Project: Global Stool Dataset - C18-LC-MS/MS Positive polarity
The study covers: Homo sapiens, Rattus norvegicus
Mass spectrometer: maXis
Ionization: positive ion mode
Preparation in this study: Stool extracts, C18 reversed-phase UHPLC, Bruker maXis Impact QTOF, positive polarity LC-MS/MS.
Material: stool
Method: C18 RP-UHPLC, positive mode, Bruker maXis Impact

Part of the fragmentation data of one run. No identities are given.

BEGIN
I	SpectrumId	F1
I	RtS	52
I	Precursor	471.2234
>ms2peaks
129.1007(100.00%),315.1338(33.03%),269.1276(30.52%),209.0912(28.15%),426.1958(26.90%),
280.0955(22.92%),254.1186(21.12%),188.0738(19.86%),215.1416(19.68%),241.1119(19.31%),
304.1532(18.96%),141.0676(18.41%),231.1768(18.05%),208.1016(17.87%)
END

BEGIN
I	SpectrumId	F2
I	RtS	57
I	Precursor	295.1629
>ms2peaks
120.0794(100.00%),166.0836(33.15%),136.0772(28.91%),103.0513(17.21%),129.1050(17.07%),
116.0711(16.64%),164.0651(16.50%),121.0856(16.36%),293.1482(16.22%),139.0429(16.08%),
187.1071(15.52%),121.0625(14.39%),119.0499(14.10%),231.1086(13.54%)
END

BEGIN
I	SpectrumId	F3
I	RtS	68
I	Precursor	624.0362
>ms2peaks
622.0290(100.00%),540.0060(15.47%),477.9894(6.16%),558.0172(5.23%),475.9927(4.33%),
455.9859(3.83%),393.9683(3.13%),415.9696(3.07%),624.0337(2.91%),413.9751(2.77%),
351.9579(2.05%)
END

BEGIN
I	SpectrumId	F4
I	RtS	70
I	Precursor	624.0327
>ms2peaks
622.0292(100.00%),540.0068(12.84%),477.9910(6.21%),475.9912(5.42%),558.0145(5.23%),
393.9699(3.79%),455.9834(3.62%),624.0353(3.38%),413.9759(2.99%),415.9680(2.48%),
541.0072(2.02%)
END

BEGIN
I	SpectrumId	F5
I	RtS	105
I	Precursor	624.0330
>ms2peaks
622.0299(100.00%),540.0058(14.90%),558.0164(5.78%),477.9870(5.26%),455.9859(4.08%),
475.9888(3.48%),624.0321(3.30%),393.9684(2.91%),331.9545(2.87%),415.9714(2.74%),
541.0096(2.67%),413.9761(2.61%)
END

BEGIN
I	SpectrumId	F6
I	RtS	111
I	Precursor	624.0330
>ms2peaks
622.0286(100.00%),540.0068(13.84%),477.9873(7.14%),558.0165(4.65%),475.9924(3.99%),
455.9864(3.92%),413.9765(3.61%),393.9716(2.96%),415.9706(2.76%),331.9539(2.64%),
624.0319(2.59%),287.9488(2.23%),541.0068(2.21%)
END

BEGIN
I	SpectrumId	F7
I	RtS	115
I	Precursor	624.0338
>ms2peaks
622.0284(100.00%),540.0050(13.88%),477.9875(6.13%),558.0167(4.14%),393.9703(3.45%),
455.9840(3.07%),475.9901(2.60%),624.0346(2.55%),415.9702(2.50%)
END

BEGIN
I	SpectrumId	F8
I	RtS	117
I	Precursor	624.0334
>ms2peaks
622.0293(100.00%),540.0042(15.27%),477.9870(6.68%),393.9695(4.85%),558.0151(4.67%),
455.9865(4.25%),624.0399(3.76%),475.9898(3.05%),415.9695(2.28%),331.9535(2.18%),
351.9588(2.07%)
END

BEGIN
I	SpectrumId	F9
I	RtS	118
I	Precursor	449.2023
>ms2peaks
449.2004(100.00%),129.0987(28.71%),179.0713(22.05%),407.1824(16.75%),187.1089(15.89%),
265.0412(15.04%),251.0772(13.33%),120.0811(12.65%),321.9969(12.65%),167.1153(12.48%),
219.1742(12.48%),257.0207(12.48%),257.0844(12.48%),121.0283(12.30%)
END

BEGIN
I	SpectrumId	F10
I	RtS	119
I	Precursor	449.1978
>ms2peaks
449.1983(100.00%),213.0796(21.29%),179.0696(18.31%),211.0264(14.20%),225.0676(13.95%),
264.0923(12.57%),181.0947(12.21%),149.0951(10.33%),198.0842(9.96%),390.0993(9.71%),
144.0761(9.34%),163.1105(9.22%),188.0699(9.09%),430.8872(9.09%)
END

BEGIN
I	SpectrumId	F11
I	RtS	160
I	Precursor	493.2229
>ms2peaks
493.2240(100.00%),221.0986(17.03%),235.1033(16.52%),165.0539(15.26%),267.1059(14.43%),
181.0641(14.22%),130.0547(12.88%),138.0876(12.67%),129.1053(12.56%),180.0718(11.94%),
120.0419(11.32%),459.1761(11.11%),285.0776(10.80%),225.0860(10.69%)
END

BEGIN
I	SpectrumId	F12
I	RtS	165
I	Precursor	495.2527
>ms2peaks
493.2235(100.00%),249.0968(47.34%),267.1075(36.55%),219.1095(28.78%),297.0674(26.51%),
239.1087(24.62%),221.1023(21.97%),120.0401(21.78%),166.0593(21.40%),229.1470(20.64%),
187.0337(20.26%),235.0841(20.26%),216.0982(20.08%),252.0956(20.08%)
END

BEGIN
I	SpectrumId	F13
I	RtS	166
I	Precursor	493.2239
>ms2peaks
493.2243(100.00%),263.1362(30.98%),136.0744(27.71%),199.1098(23.32%),213.0752(19.41%),
440.2335(19.09%),120.0455(18.93%),315.0968(17.99%),222.1320(17.83%),259.1411(17.05%),
270.0784(16.91%),221.0993(16.43%),275.1366(16.43%),223.1590(16.27%)
END

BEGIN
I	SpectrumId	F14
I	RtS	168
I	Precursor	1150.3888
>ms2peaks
292.2009(100.00%),1070.4326(67.68%),1071.4384(37.18%),1052.4208(27.93%),293.2019(17.10%),
1072.4493(16.47%),1053.4314(16.38%),176.1060(15.84%),453.1188(11.46%),1054.4304(10.29%),
291.0659(9.07%),204.0999(8.58%),1132.3737(7.40%),221.1260(6.63%)
END

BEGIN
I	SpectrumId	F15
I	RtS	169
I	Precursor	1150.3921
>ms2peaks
292.2015(100.00%),1070.4336(47.66%),1071.4391(35.13%),1052.4189(29.69%),293.2048(18.54%),
1053.4241(18.48%),176.1076(15.37%),275.1756(14.76%),1072.4298(13.65%),291.0687(12.14%),
453.1148(10.63%),155.1192(10.02%),281.0746(9.58%),204.1001(8.29%)
END

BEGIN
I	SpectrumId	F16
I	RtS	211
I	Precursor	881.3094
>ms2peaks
309.0954(100.00%),310.0976(17.52%),287.1137(14.15%),288.1172(3.11%),311.1010(2.10%)
END

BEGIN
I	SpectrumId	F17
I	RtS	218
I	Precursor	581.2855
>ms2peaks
230.1122(100.00%),173.1273(51.86%),187.1444(26.29%),215.1372(24.66%),201.1219(24.48%),
259.0920(23.19%),328.1154(20.43%),110.0690(20.35%),581.2805(17.69%),285.0163(17.60%),
136.0749(17.42%),133.0616(16.14%),220.1059(14.58%),286.1761(14.58%)
END

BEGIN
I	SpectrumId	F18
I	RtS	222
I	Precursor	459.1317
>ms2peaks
267.0523(100.00%),249.0425(75.98%),285.0647(71.83%),250.0447(15.72%),268.0562(15.09%),
231.0322(11.70%),120.0785(11.16%),110.0716(9.50%),129.1025(9.28%),193.0842(8.80%),
240.1314(8.80%),136.0735(8.26%),286.0655(8.22%),146.0675(7.95%)
END

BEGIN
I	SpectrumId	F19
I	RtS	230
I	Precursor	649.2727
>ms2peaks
240.1342(100.00%),216.0979(47.29%),129.1012(42.92%),263.1359(41.38%),325.1457(38.82%),
328.1898(35.99%),259.0851(35.74%),136.0727(34.45%),350.1558(32.40%),145.0975(30.86%),
205.0987(30.86%),402.1782(29.81%),217.0835(29.57%),200.1681(29.05%)
END

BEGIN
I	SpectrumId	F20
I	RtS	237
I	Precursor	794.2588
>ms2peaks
794.2602(100.00%),509.1130(50.00%),608.1758(44.12%),695.1937(35.57%),159.0901(35.03%),
302.1105(31.74%),696.1909(26.93%),258.1595(25.32%),394.0873(24.04%),766.2732(23.50%),
777.2336(20.94%),396.0832(19.98%),492.0888(19.23%),230.0758(19.02%)
END

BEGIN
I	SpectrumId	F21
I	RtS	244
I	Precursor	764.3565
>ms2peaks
301.1128(100.00%),230.0762(63.33%),262.1156(45.14%),228.1332(39.09%),273.1164(37.60%),
562.2308(33.84%),675.3029(33.42%),545.1946(30.20%),200.1400(24.93%),448.1873(24.26%),
219.1084(22.64%),676.3038(21.70%),120.0797(20.21%),302.1077(19.27%)
END

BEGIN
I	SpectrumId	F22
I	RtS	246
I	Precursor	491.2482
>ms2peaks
229.1543(100.00%),213.0854(53.27%),185.0916(46.04%),120.0821(40.43%),230.1555(35.89%),
129.1023(28.78%),217.1309(24.63%),173.1245(21.69%),235.1048(20.62%),217.0986(20.21%),
255.1142(19.81%),489.1761(19.54%),206.0827(18.74%),331.1673(18.60%)
END

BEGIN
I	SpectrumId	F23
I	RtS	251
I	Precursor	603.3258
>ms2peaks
197.1290(100.00%),171.1136(65.97%),341.1785(61.18%),403.2117(49.24%),134.0935(47.73%),
527.2870(42.26%),171.0748(38.67%),173.1233(31.27%),229.1518(29.91%),603.3276(27.98%),
455.2650(26.07%),223.1450(25.37%),201.1224(24.83%),323.1721(24.15%)
END

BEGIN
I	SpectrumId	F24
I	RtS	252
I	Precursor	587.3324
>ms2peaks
587.3320(100.00%),541.3282(57.62%),569.3243(39.89%),299.1690(27.61%),201.1231(26.59%),
229.1548(24.89%),120.0785(23.75%),187.1027(23.07%),199.1744(19.65%),129.1042(19.54%),
157.1358(19.20%),570.3229(18.98%),215.1365(18.18%),523.3124(17.72%)
END

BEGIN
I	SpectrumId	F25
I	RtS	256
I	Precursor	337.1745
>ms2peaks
164.0703(100.00%),136.0748(36.67%),182.0793(16.10%),165.0737(15.41%),124.0733(8.18%),
201.1211(5.70%),134.0567(5.01%),207.1165(4.91%),132.0810(4.86%),142.0939(4.80%),
273.1243(4.49%),269.1651(4.28%),252.1080(4.22%),127.8527(4.17%)
END

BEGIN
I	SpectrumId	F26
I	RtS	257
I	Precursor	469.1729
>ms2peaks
227.0929(100.00%),228.0950(16.47%),243.0869(11.87%),157.0757(2.82%),244.0890(2.75%)
END

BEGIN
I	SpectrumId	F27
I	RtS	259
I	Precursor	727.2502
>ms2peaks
243.0873(100.00%),485.1079(27.00%),486.1119(20.87%),244.0904(18.51%),159.0934(18.01%),
725.2734(16.25%),467.1031(15.25%),229.1510(14.12%),402.1659(13.38%),120.0768(13.24%),
313.1085(12.88%),196.0975(12.74%),379.1794(12.62%),593.2462(12.62%)
END

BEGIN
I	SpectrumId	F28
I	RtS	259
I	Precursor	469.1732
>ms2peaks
227.0925(100.00%),228.0960(14.62%),243.0878(13.28%),244.0937(4.28%),157.0738(3.80%),
229.0967(2.21%),172.0849(2.13%)
END

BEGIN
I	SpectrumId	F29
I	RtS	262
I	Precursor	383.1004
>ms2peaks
243.0854(100.00%),299.0240(42.70%),180.0995(37.26%),136.0771(34.47%),172.0881(32.62%),
317.0514(28.10%),333.0327(22.51%),227.0927(22.36%),281.0308(22.36%),246.0500(21.12%),
160.0740(18.63%),335.0680(16.93%),318.0339(16.77%),137.0568(16.61%)
END

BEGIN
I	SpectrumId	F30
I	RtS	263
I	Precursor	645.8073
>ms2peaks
187.1055(100.00%),298.1386(49.58%),243.0855(40.14%),215.1009(35.89%),171.0582(28.34%),
173.1263(25.73%),316.1502(22.16%),215.1378(20.65%),201.1242(19.29%),230.1119(14.59%),
280.1199(14.00%),634.2692(13.16%),444.1872(12.63%),169.0970(12.12%)
END

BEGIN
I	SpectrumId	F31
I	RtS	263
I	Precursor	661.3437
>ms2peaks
201.1233(100.00%),229.1172(23.97%),243.0877(19.19%),344.1479(19.01%),202.1271(15.10%),
163.0761(13.72%),313.1543(13.46%),346.1632(13.34%),129.1010(13.22%),184.0954(12.78%),
288.1180(12.46%),300.1563(12.46%),120.0776(11.39%),186.0885(10.13%)
END

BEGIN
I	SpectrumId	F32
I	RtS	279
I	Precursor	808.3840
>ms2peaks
268.1652(100.00%),279.1330(98.00%),169.0959(88.53%),431.1913(80.08%),530.2602(70.51%),
360.1546(52.15%),235.1077(31.40%),141.1017(29.03%),240.1716(26.90%),432.1942(26.07%),
229.1513(25.00%),280.1370(24.29%),170.0967(23.94%),269.1701(23.34%)
END

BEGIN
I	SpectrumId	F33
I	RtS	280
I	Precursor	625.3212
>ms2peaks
622.0281(100.00%),623.0317(35.06%),540.0052(20.98%),501.2481(11.61%),625.3235(11.00%),
343.1646(10.91%),344.1716(9.82%),558.0148(8.01%),477.9883(7.18%),455.9834(6.07%),
415.9749(4.78%),475.9898(4.76%),393.9692(4.32%),502.2491(3.95%)
END

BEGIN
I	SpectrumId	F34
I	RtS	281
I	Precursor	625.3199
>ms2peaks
622.0288(100.00%),623.0311(34.59%),540.0039(13.95%),625.3181(8.84%),477.9874(6.76%),
558.0081(6.25%),501.2437(6.10%),413.9762(5.12%),541.0061(5.11%),331.9544(4.94%),
344.1700(4.94%),343.1655(4.84%),393.9713(4.55%),500.2386(4.42%)
END

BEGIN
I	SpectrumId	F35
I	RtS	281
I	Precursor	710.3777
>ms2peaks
247.1426(100.00%),219.1497(35.99%),360.2278(30.54%),457.2335(25.76%),248.1456(24.69%),
121.0825(22.19%),120.0810(21.06%),233.1290(17.72%),233.1607(17.65%),361.2257(14.93%),
197.1268(14.32%),173.1304(13.87%),261.1606(13.49%),220.1534(12.50%)
END

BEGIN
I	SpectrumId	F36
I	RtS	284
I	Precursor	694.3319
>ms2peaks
694.3300(100.00%),236.1273(75.05%),137.0583(48.66%),353.1003(42.48%),324.2273(35.16%),
325.1053(18.84%),354.1060(17.16%),229.1070(13.76%),307.2021(12.15%),303.1696(11.38%),
428.1654(11.38%),109.0276(11.31%),442.1896(10.99%),279.1015(10.22%)
END

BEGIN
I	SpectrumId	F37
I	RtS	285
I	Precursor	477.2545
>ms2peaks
229.1073(100.00%),180.0995(23.45%),162.1129(20.04%),230.1101(18.20%),186.0998(14.05%),
297.1720(11.25%),477.2575(10.80%),251.0861(9.90%),120.0815(8.35%),212.0814(8.20%),
218.1129(7.00%),159.0878(6.35%),163.1165(6.05%),136.0778(5.90%)
END

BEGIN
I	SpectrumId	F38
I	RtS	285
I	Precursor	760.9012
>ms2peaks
201.1218(100.00%),229.1122(76.76%),219.1332(74.56%),173.0902(40.48%),498.2175(35.13%),
200.1041(24.02%),257.1248(20.02%),173.1261(19.19%),344.1445(18.81%),445.1922(18.81%),
129.1007(18.65%),272.1627(18.27%),581.2975(17.98%),716.4058(16.47%)
END

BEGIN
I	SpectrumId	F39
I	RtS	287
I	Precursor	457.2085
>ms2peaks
229.1101(100.00%),230.1109(22.88%),186.1021(20.47%),187.1043(2.85%),201.1125(2.82%)
END

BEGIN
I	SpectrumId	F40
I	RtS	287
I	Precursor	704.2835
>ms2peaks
229.1073(100.00%),251.0895(75.05%),513.1649(33.11%),230.1092(15.77%),514.1660(10.82%),
495.1593(10.31%),269.0988(10.01%),257.0846(9.11%),266.0900(8.64%),252.0898(8.50%),
531.1763(8.28%),371.1382(5.00%),120.0803(4.84%),186.0984(4.84%)
END

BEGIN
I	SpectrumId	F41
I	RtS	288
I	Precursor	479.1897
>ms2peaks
229.1063(100.00%),251.0879(59.91%),186.0997(22.77%),180.1014(19.31%),230.1096(19.23%),
162.1096(16.97%),303.0739(14.89%),321.0854(13.42%),257.0862(12.21%),268.0643(12.21%),
285.0678(12.12%),266.0863(11.08%),129.1002(10.30%),229.1547(10.30%)
END

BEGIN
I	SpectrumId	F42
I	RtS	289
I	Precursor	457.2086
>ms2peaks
229.1082(100.00%),230.1104(14.17%),186.1020(13.40%)
END

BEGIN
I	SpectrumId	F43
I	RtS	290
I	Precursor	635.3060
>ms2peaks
343.1643(100.00%),344.1675(24.29%),635.3044(18.52%),510.2219(8.40%),467.2373(7.60%),
229.1073(7.20%),511.2278(5.29%),345.1718(4.63%),166.0853(4.30%),466.2328(4.07%),
633.3432(3.35%),468.2354(2.33%),207.1116(2.24%),512.2315(2.14%)
END

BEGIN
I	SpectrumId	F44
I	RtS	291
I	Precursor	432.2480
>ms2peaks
308.1713(100.00%),193.0969(74.95%),263.1756(43.92%),432.2479(33.28%),307.1638(27.69%),
309.1742(23.79%),205.0972(22.95%),229.1049(18.25%),166.0838(16.71%),180.0987(13.32%),
261.1595(12.02%),167.0879(10.64%),264.1768(9.47%),179.0938(8.91%)
END

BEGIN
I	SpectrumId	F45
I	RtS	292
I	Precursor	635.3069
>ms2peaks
343.1649(100.00%),344.1675(24.93%),635.3083(18.63%),229.1084(10.11%),467.2365(9.01%),
510.2259(7.51%),180.1017(6.76%),633.3332(6.48%),633.3476(6.04%),359.1604(5.42%),
466.2263(5.23%),303.1635(4.74%),164.0721(4.51%),509.2119(4.02%)
END

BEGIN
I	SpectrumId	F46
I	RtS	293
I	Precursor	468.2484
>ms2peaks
344.1727(100.00%),345.1747(24.43%),285.1587(21.59%),343.1638(18.18%),468.2476(10.38%),
346.1786(5.42%),271.1429(4.40%),286.1620(3.37%),225.1378(3.35%),229.1059(3.02%),
180.1017(2.71%),211.1216(2.60%),299.1739(2.06%)
END

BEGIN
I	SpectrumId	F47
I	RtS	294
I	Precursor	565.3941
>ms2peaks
565.3949(100.00%),303.1333(16.75%),229.1077(12.00%),271.1417(11.69%),175.1154(9.30%),
257.1269(8.91%),547.3809(6.63%),563.3464(6.63%),180.1019(5.43%),304.1379(5.17%),
337.2476(4.32%),158.0938(4.19%),209.1316(3.91%),120.0793(3.81%)
END

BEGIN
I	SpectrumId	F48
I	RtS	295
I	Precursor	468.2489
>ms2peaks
344.1718(100.00%),345.1753(26.76%),343.1631(22.11%),285.1590(15.17%),468.2491(14.90%),
123.0423(6.66%),286.1614(6.56%),225.1346(6.01%),149.0594(4.54%),166.0862(4.19%),
180.1002(4.17%),271.1410(4.12%),156.0747(3.73%),273.1577(3.64%)
END

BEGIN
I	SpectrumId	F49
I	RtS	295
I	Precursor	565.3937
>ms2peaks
565.3941(100.00%),271.1462(20.89%),136.0735(17.61%),285.1202(17.18%),303.1325(16.50%),
563.3518(15.39%),166.0864(15.32%),304.1359(12.56%),229.1087(11.45%),333.1465(10.63%),
494.3349(10.19%),158.0932(9.89%),180.1047(9.22%),145.0605(9.07%)
END

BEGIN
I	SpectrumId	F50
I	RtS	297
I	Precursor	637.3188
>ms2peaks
344.1715(100.00%),343.1646(97.85%),637.3211(29.81%),497.2176(25.10%),345.1711(21.31%),
469.2583(19.74%),359.1599(18.12%),180.1009(15.61%),635.3115(14.50%),512.2396(11.24%),
395.1884(10.89%),201.1220(10.77%),467.2343(10.72%),621.2988(10.54%)
END

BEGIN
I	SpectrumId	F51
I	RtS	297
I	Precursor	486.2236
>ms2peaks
345.1446(100.00%),180.1019(97.66%),182.0791(47.14%),349.1375(45.24%),289.1195(34.35%),
138.0893(29.22%),166.0855(28.93%),290.1147(26.44%),168.0681(25.56%),304.1154(25.12%),
153.0158(24.52%),363.1447(24.52%),285.1215(22.17%),320.1333(22.02%)
END

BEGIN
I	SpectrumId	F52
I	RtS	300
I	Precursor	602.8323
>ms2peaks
359.1610(100.00%),231.1663(85.01%),129.1025(84.13%),343.1687(63.28%),120.0801(62.60%),
482.2332(51.46%),499.2886(50.10%),166.0868(46.95%),194.0790(45.80%),129.0639(43.31%),
214.1554(42.41%),242.1852(42.19%),585.3229(41.72%),589.2975(40.60%)
END

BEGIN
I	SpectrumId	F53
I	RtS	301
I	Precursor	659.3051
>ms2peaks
341.1461(100.00%),342.1500(32.10%),166.0858(25.98%),447.1769(18.51%),429.1672(18.41%),
180.0989(16.81%),217.0725(15.77%),155.0748(15.11%),215.1375(13.78%),301.1530(12.94%),
149.0567(12.46%),333.1582(12.37%),137.0605(11.43%),534.2386(11.43%)
END

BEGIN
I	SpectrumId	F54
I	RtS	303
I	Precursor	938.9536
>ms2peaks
186.1223(100.00%),155.0698(78.22%),214.1179(64.70%),233.1481(43.14%),277.1513(34.38%),
284.1219(34.38%),599.2833(33.94%),610.3176(33.25%),397.2046(30.57%),173.0808(29.88%),
625.3226(29.66%),496.2687(28.32%),136.0789(26.51%),173.1268(26.07%)
END

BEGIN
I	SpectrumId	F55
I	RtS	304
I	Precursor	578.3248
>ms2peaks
578.3301(100.00%),225.1235(63.43%),180.1007(38.09%),276.1357(28.59%),365.1999(26.68%),
120.0815(25.46%),116.0668(23.72%),289.1495(22.08%),364.1975(18.70%),124.0761(18.43%),
130.0642(17.35%),130.0815(17.21%),286.1419(16.94%),180.1284(16.13%)
END

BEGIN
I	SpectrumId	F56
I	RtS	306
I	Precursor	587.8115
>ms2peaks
215.1377(100.00%),245.1272(35.82%),342.1807(23.27%),217.1322(18.68%),201.1227(14.73%),
187.1088(13.11%),216.1410(12.84%),259.1250(10.80%),343.1780(10.38%),303.1679(10.28%),
229.1574(10.19%),358.2121(10.19%),180.0997(9.69%),104.0543(9.03%)
END

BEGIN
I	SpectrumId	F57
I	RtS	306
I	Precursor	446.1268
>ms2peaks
123.0440(100.00%),310.0710(27.91%),371.1138(23.56%),166.0874(23.05%),161.0592(21.66%),
180.1002(21.28%),188.0381(20.32%),146.0244(19.14%),311.0806(15.32%),446.1278(14.06%),
427.1714(13.62%),353.1019(13.40%),355.1134(13.40%),100.0239(12.45%)
END

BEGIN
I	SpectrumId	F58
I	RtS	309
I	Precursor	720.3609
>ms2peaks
472.2075(100.00%),720.3595(48.44%),473.2105(36.84%),474.2126(10.92%),596.2823(8.92%),
180.1024(6.32%),595.2772(5.91%),597.2861(5.08%),388.1779(4.47%),155.0692(4.40%),
301.1528(4.12%),124.0754(3.99%),303.1658(3.51%),576.2349(3.51%)
END

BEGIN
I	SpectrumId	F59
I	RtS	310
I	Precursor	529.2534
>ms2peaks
404.1698(100.00%),166.0858(57.42%),386.1587(26.42%),180.1008(23.19%),219.0638(21.06%),
402.2064(19.57%),405.1765(19.45%),162.1129(13.87%),124.0773(10.88%),403.2020(9.67%),
291.1720(8.80%),221.0716(8.34%),159.0915(8.28%),148.0014(7.71%)
END

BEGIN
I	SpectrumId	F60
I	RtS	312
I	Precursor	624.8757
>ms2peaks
622.0296(100.00%),623.0316(28.64%),540.0067(18.38%),466.2325(15.30%),467.2382(8.15%),
468.2452(7.46%),475.9877(6.77%),477.9887(6.31%),591.3179(5.38%),393.9675(5.29%),
558.0170(3.99%),180.1021(3.95%),169.1328(3.88%),455.9848(3.63%)
END

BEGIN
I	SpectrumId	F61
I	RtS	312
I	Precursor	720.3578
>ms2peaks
472.2048(100.00%),720.3654(63.72%),473.2137(34.91%),166.0870(20.70%),229.1538(20.70%),
155.0660(19.90%),431.2339(18.95%),595.2697(16.50%),291.1708(16.37%),311.1749(15.83%),
576.2498(15.70%),180.1001(15.01%),225.0903(13.81%),346.2538(13.39%)
END

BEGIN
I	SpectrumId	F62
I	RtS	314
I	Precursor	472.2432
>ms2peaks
180.1011(100.00%),347.1592(21.84%),303.1688(16.53%),181.1040(14.62%),168.0651(9.18%),
124.0747(4.66%),304.1728(4.32%),138.0925(3.84%),348.1634(3.68%),301.1540(2.94%)
END

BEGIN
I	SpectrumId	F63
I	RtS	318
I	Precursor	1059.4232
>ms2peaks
1059.4218(100.00%),591.3165(95.02%),811.2708(65.09%),593.3324(38.77%),592.3243(35.67%),
812.2742(35.40%),343.1659(34.01%),155.0701(17.29%),467.2458(14.69%),813.2806(14.01%),
936.3528(13.40%),594.3412(12.74%),469.2567(10.19%),143.0723(8.81%)
END

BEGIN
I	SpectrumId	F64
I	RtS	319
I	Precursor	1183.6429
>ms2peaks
591.3197(100.00%),592.3222(33.62%),593.3320(32.45%),594.3351(10.53%),343.1652(10.37%),
344.1693(4.21%),467.2434(3.15%),468.2488(2.92%)
END

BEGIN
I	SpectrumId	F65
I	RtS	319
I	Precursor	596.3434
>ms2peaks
344.1745(100.00%),343.1668(59.33%),345.1767(58.79%),593.3344(25.78%),594.3382(21.40%),
469.2553(19.08%),468.2502(17.38%),346.1782(8.23%),470.2602(7.91%),285.1594(3.47%),
271.1439(2.24%)
END

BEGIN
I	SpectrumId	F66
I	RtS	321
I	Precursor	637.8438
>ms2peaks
345.1450(100.00%),229.1549(47.27%),346.1484(23.80%),470.2275(18.23%),355.1638(18.18%),
343.1617(17.42%),333.1572(15.59%),166.0856(14.21%),345.2140(11.96%),226.1173(10.75%),
515.2264(10.75%),591.3194(9.60%),186.0870(9.49%),120.0790(8.97%)
END

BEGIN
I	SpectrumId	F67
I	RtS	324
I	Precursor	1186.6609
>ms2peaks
591.3197(100.00%),592.3230(64.55%),593.3290(31.54%),343.1654(15.48%),594.3344(9.81%),
344.1694(6.76%),467.2400(4.17%),468.2487(3.18%),595.3387(2.81%),466.2330(2.31%)
END

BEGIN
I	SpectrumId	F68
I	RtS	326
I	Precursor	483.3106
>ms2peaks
360.1457(100.00%),342.1345(68.31%),166.0869(50.83%),180.1009(47.97%),361.1430(46.95%),
343.1671(41.87%),149.0619(28.86%),130.0872(28.25%),345.1390(25.00%),344.1637(23.57%),
209.1352(23.17%),360.0956(22.96%),168.1169(21.95%),362.1290(21.95%)
END

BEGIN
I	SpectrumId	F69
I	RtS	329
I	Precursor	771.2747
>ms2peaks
771.2759(100.00%),647.2003(87.65%),648.2040(42.77%),482.1469(42.19%),522.2220(30.05%),
330.0990(28.44%),180.1007(20.58%),124.0766(20.35%),141.0536(19.19%),483.1471(18.62%),
649.2157(18.62%),155.0738(18.15%),328.0811(15.72%),136.0734(14.33%)
END

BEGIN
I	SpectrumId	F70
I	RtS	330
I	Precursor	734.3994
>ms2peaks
296.1945(100.00%),265.1198(80.37%),197.1290(75.68%),166.0527(68.02%),491.2159(64.60%),
303.1691(49.63%),169.1327(47.05%),227.1018(46.09%),180.1009(44.56%),201.1204(39.45%),
326.1695(36.45%),583.3143(36.35%),584.3250(32.91%),342.1779(31.88%)
END

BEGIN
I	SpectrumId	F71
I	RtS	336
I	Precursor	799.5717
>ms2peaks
373.2732(100.00%),355.2625(63.72%),551.2395(47.95%),374.2748(34.38%),217.1180(30.93%),
552.2415(22.36%),337.2499(19.91%),180.1020(18.91%),597.2375(16.13%),149.0553(15.80%),
356.2635(14.47%),491.1881(14.47%),289.1962(13.68%),245.1568(13.57%)
END

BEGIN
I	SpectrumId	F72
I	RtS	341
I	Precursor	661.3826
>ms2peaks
344.1775(100.00%),227.1005(77.88%),197.1285(62.89%),343.1703(56.98%),296.1934(50.93%),
199.1028(50.73%),169.1326(48.88%),249.1216(45.24%),229.1167(44.43%),211.1462(41.99%),
180.1022(40.58%),303.1714(36.50%),342.1808(35.08%),353.1244(28.59%)
END

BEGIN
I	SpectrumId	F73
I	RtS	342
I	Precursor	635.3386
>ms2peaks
387.1904(100.00%),466.2259(52.00%),464.2163(38.38%),465.2227(35.69%),166.0858(30.54%),
339.1292(27.98%),343.1649(27.47%),357.1479(27.47%),478.1891(27.08%),337.1178(25.54%),
371.1611(25.17%),180.0990(24.13%),510.2141(22.60%),462.1997(21.69%)
END

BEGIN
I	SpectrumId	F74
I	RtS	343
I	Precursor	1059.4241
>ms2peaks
1059.4197(100.00%),811.2676(74.76%),155.0686(34.16%),812.2732(32.96%),1057.4109(14.53%),
935.3496(14.07%),936.3483(13.62%),591.3154(12.35%),813.2728(11.54%),126.0610(10.35%),
141.0565(10.08%),648.1982(9.90%),646.2205(9.72%),937.3303(9.45%)
END

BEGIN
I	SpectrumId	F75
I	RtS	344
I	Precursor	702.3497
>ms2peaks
454.1961(100.00%),702.3481(86.57%),455.2014(47.00%),437.1700(43.48%),578.2725(38.65%),
438.1779(14.71%),505.2444(12.54%),579.2736(11.66%),456.2042(11.15%),277.1184(6.92%),
453.1931(5.77%),436.1841(5.21%),180.1025(4.76%),412.1855(4.38%)
END

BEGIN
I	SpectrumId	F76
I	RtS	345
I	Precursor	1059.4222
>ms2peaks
1059.4202(100.00%),1057.4053(51.90%),809.2562(41.92%),811.2692(34.94%),155.0678(29.44%),
812.2806(25.98%),810.2499(21.03%),934.3414(21.03%),173.0795(18.53%),343.1613(14.67%),
935.3495(11.77%),813.2828(10.68%),860.3260(9.81%),646.1883(9.74%)
END

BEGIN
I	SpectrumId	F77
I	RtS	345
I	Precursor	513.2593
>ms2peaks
388.1735(100.00%),166.0856(45.07%),389.1823(19.95%),291.1733(15.37%),180.0998(14.33%),
390.1847(10.33%),387.1635(9.85%),161.0581(9.19%),123.0450(8.81%),167.0886(8.57%),
343.1673(8.04%),177.0526(7.47%),511.2824(7.43%),164.0740(7.23%)
END

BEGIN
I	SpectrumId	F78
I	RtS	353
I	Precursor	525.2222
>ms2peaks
289.1540(100.00%),229.1329(29.52%),290.1575(25.61%),219.0639(20.96%),301.1548(13.55%),
191.0690(8.65%),120.0797(8.47%),217.1333(7.21%),227.1007(6.97%),166.0853(6.37%),
220.0692(5.61%),343.1664(5.18%),163.0731(5.08%),525.2178(5.00%)
END

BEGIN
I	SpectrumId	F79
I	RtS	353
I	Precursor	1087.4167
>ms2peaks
839.2654(100.00%),1087.4139(81.64%),840.2618(36.06%),155.0693(32.23%),303.1701(28.25%),
841.2780(20.69%),304.1860(16.36%),329.1495(13.38%),591.3152(13.13%),180.1041(12.15%),
965.3540(11.77%),592.3248(11.52%),608.2996(11.40%),631.2997(11.40%)
END

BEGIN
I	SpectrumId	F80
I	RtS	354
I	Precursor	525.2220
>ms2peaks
289.1533(100.00%),219.0644(20.80%),229.1333(18.44%),290.1566(16.72%),301.1531(12.70%),
191.0685(12.23%),166.0849(6.93%),525.2285(6.32%),230.1373(5.51%),152.0715(5.18%),
177.0533(5.01%),163.0750(4.94%),201.0553(4.65%),217.1315(3.59%)
END

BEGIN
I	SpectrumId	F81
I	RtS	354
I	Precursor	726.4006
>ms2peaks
227.1018(100.00%),296.1964(68.85%),197.1276(51.17%),199.1075(49.15%),475.2194(40.23%),
342.1775(36.35%),583.3253(35.11%),455.2644(31.81%),249.1267(29.03%),326.1712(27.05%),
150.0567(26.29%),395.2672(26.22%),476.2204(25.81%),584.3248(23.74%)
END

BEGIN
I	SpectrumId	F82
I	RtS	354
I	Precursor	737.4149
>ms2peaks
183.1493(100.00%),180.0999(91.41%),197.1246(83.40%),342.2365(72.12%),211.1411(71.04%),
217.0806(59.52%),169.1324(56.30%),303.1645(55.76%),296.1946(54.15%),343.1589(48.80%),
301.1530(48.00%),245.1885(42.90%),313.1541(42.90%),212.1438(41.28%)
END

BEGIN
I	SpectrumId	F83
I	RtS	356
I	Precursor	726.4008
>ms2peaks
296.1959(100.00%),227.1014(96.19%),197.1266(62.70%),199.1062(55.52%),395.2653(42.58%),
475.2220(42.58%),291.1305(40.67%),303.1693(37.92%),249.1239(33.47%),583.3225(32.84%),
129.1003(32.20%),591.3171(30.52%),436.1634(29.88%),342.1779(29.25%)
END

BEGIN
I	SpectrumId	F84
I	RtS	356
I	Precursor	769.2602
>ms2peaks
330.0952(100.00%),769.2606(51.71%),646.1911(41.24%),331.1014(39.70%),328.0815(39.09%),
627.1829(37.84%),343.1647(35.69%),453.1659(31.40%),591.3134(31.23%),180.1008(30.30%),
645.1788(27.69%),648.2098(26.93%),329.0818(26.61%),358.0932(23.54%)
END

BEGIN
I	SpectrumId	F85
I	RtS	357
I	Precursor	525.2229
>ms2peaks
289.1535(100.00%),229.1334(26.86%),219.0663(21.17%),290.1581(15.06%),343.1656(15.06%),
301.1559(11.29%),180.1000(10.38%),271.1418(8.56%),191.0678(7.22%),237.0788(6.21%),
177.0564(5.95%),163.0750(5.84%),166.0862(5.70%),137.0938(5.48%)
END

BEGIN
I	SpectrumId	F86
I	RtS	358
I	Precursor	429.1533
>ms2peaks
301.0350(100.00%),357.0974(77.73%),371.1116(45.34%),353.0997(42.26%),427.1744(34.40%),
302.0357(23.47%),372.1144(21.56%),427.2455(20.94%),327.0820(19.63%),343.1604(17.70%),
355.0809(17.25%),166.0851(16.86%),358.0966(15.78%),303.0350(14.71%)
END

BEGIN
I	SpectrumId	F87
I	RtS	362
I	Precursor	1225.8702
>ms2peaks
373.2757(100.00%),355.2650(84.23%),374.2773(35.74%),356.2670(30.64%),391.2845(29.83%),
817.5824(12.88%),392.2869(6.81%),799.5715(5.72%),818.5848(5.69%),375.2798(4.57%),
337.2516(4.26%),800.5746(3.39%),357.2690(3.25%),781.5599(2.15%)
END

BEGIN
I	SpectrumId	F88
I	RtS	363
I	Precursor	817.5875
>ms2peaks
355.2663(100.00%),373.2753(76.81%),356.2671(58.84%),374.2767(18.81%),337.2523(14.29%),
391.2843(7.07%),357.2695(6.31%),319.2419(3.92%),241.1943(3.81%),213.1636(3.78%),
245.1527(3.71%),338.2556(3.47%),375.2800(2.74%),355.8811(2.62%)
END

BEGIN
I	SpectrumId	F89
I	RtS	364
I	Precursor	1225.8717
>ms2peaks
373.2749(100.00%),355.2642(85.74%),374.2772(23.32%),356.2663(19.95%),391.2841(19.79%),
817.5825(7.01%),392.2869(4.88%),799.5723(4.73%),818.5853(3.81%),337.2509(3.33%),
375.2793(3.32%),357.2678(2.91%),800.5741(2.28%)
END

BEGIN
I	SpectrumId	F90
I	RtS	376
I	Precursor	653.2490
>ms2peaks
177.0537(100.00%),145.0278(46.56%),459.1909(34.69%),460.1885(16.87%),178.0569(15.19%),
477.2030(10.80%),352.1151(10.35%),309.1240(10.15%),117.0338(6.24%),149.0598(6.10%),
303.1608(5.51%),180.0996(5.06%),310.1246(4.98%),325.1437(4.70%)
END

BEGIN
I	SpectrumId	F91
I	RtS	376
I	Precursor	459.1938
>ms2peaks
355.1188(100.00%),371.1104(28.66%),343.1617(22.12%),356.1237(19.01%),166.0890(13.66%),
353.0981(13.51%),180.1042(11.95%),427.1707(11.66%),299.0563(10.77%),337.1132(10.25%),
215.0697(9.72%),241.1414(9.72%),402.3131(9.65%),169.1032(9.50%)
END
